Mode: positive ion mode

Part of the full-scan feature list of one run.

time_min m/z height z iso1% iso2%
15.99 928.233 2.0e1 - - -
16.00 594.598 6.2e1 - - -
16.00 608.597 6.0e1 - - -
16.00 140.997 3.5e1 - - -
16.00 546.498 2.7e1 - - -
16.00 706.721 2.5e1 - - -
16.00 142.988 1.9e1 - - -
16.01 578.556 6.6e1 - - -
16.01 648.629 4.6e1 - - -
16.01 563.529 3.5e1 - - -
16.01 457.350 1.9e1 - - -
16.01 480.440 1.8e1 - - -
16.01 577.392 1.5e1 - - -
16.02 664.663 3.7e1 - - -
16.02 593.582 3.7e1 - - -
16.02 595.584 3.4e1 - - -
16.02 556.562 2.8e1 - - -
16.02 445.317 2.2e1 - - -
16.02 619.436 1.9e1 - - -
16.02 533.467 1.5e1 - - -
16.02 395.213 1.4e1 - - -
16.02 636.630 5.3e1 - - -
16.02 141.983 4.7e1 - - -
16.02 524.507 4.0e1 - - -
16.02 589.554 3.3e1 - - -
16.02 413.264 2.8e1 - - -
16.02 667.693 2.0e1 - - -
16.02 443.326 1.7e1 - - -
16.02 102.128 1.6e1 - - -
16.03 636.640 4.8e1 - - -
16.03 644.602 3.8e1 - - -
16.03 526.532 3.6e1 - - -
16.03 633.404 3.4e1 - - -
16.03 579.558 3.3e1 - - -
16.03 611.623 2.0e1 - - -
16.04 616.403 3.7e1 - - -
16.04 583.603 2.6e1 - - -
16.04 680.697 2.4e1 - - -
16.04 384.348 2.2e1 - - -
16.05 599.403 7.0e1 - - -
16.05 568.569 6.7e1 - - -
16.05 228.199 6.6e1 - - -
16.05 622.623 4.9e1 1 62 -
16.05 635.618 3.5e1 - - -
16.05 182.190 3.0e1 - - -
16.05 618.426 2.8e1 - - -
16.05 145.956 2.2e1 - - -
16.05 684.629 2.1e1 - - -
16.05 541.548 1.9e1 - - -
16.06 604.575 6.3e1 - - -
16.06 538.530 5.4e1 - - -
16.06 369.285 4.0e1 - - -
16.06 642.595 3.8e1 1 42 -
16.06 591.559 2.7e1 - - -
16.06 251.193 1.8e1 - - -
16.06 193.157 1.7e1 - - -
16.07 332.293 4.3e1 - - -
16.07 602.551 4.2e1 - - -
16.07 629.564 2.5e1 - - -
16.07 482.464 2.5e1 - - -
16.07 691.696 1.5e1 - - -
16.08 592.572 7.1e1 - - -
16.08 310.811 6.7e1 - - -
16.08 536.515 4.4e1 - - -
16.08 546.500 2.7e1 - - -
16.08 637.633 2.7e1 - - -
16.08 598.602 2.3e1 - - -
16.08 525.521 2.2e1 - - -
16.08 693.705 1.4e1 - - -
16.08 276.281 1.2e1 - - -
16.08 564.541 5.9e1 - - -
16.08 275.272 4.3e1 - - -
16.08 548.510 4.1e1 - - -
16.08 647.622 2.1e1 - - -
16.08 171.141 1.2e1 - - -
16.09 144.983 6.8e1 - - -
16.09 200.167 4.4e1 - - -
16.09 111.521 4.3e1 - - -
16.09 140.993 3.2e1 - - -
16.09 537.504 2.8e1 - - -
16.09 601.536 2.3e1 - - -
16.09 712.670 1.4e1 - - -
16.10 610.610 4.8e1 - - -
16.10 593.571 4.0e1 - - -
16.10 413.279 2.8e1 - - -
16.10 558.496 2.3e1 - - -
16.10 468.440 1.7e1 - - -
16.10 718.700 1.6e1 - - -
16.11 594.579 5.7e1 - - -
16.11 521.472 2.1e1 - - -
16.12 554.556 5.2e1 - - -
16.12 182.965 3.9e1 - - -
16.12 534.494 3.7e1 - - -
16.12 586.517 3.2e1 - - -
16.12 607.583 3.2e1 - - -
16.12 617.573 3.0e1 - - -
16.12 633.602 2.9e1 - - -
16.12 631.585 2.2e1 - - -
16.12 686.667 2.2e1 - - -
16.12 732.686 1.4e1 - - -
